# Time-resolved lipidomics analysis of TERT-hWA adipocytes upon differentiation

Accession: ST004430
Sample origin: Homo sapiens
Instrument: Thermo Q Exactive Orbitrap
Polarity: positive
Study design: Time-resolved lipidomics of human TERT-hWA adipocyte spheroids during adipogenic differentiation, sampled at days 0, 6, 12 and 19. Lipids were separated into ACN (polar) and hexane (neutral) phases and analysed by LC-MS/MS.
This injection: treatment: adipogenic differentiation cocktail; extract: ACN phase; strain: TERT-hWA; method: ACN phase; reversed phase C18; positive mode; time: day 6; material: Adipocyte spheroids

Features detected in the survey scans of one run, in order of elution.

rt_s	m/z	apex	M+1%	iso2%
19	256.0930	1.2e4	-	-
22	312.8887	1.2e4	-	-
24	371.3161	1.3e4	-	-
24	384.2081	1.3e4	-	-
24	344.3162	1.2e4	-	-
24	252.1597	1.1e4	-	-
27	500.8252	1.3e4	-	-
27	302.8913	1.0e4	-	-
30	770.7837	1.3e4	-	-
33	434.7951	1.1e4	-	-
35	328.2125	1.2e4	-	-
49	314.1811	1.1e5	-	-
49	305.2451	1.0e5	-	-
49	313.2349	9.0e4	-	-
49	355.2815	7.3e4	-	-
51	258.1105	1.4e5	-	-
51	453.3438	1.3e5	-	-
51	317.1149	1.3e5	-	-
51	311.1465	1.2e5	-	-
51	351.1781	9.3e4	-	-
51	425.2152	8.8e4	-	-
51	258.1702	6.7e4	-	-
51	260.1494	5.7e4	-	-
54	337.1986	1.4e5	-	-
54	294.1548	1.4e5	-	-
54	284.9613	1.3e5	-	-
54	292.2120	1.2e5	-	-
54	327.1781	1.1e5	-	-
54	286.9583	1.1e5	-	-
54	266.1731	1.1e5	-	-
54	296.2433	9.8e4	-	-
54	295.1884	9.3e4	-	-
54	293.1961	9.2e4	-	-
54	363.2157	8.5e4	-	-
54	353.1937	8.1e4	-	-
54	290.2326	7.6e4	-	-
54	367.2095	7.5e4	-	-
54	261.1458	7.2e4	-	-
54	309.1466	6.0e4	-	-
54	365.3008	5.9e4	-	-
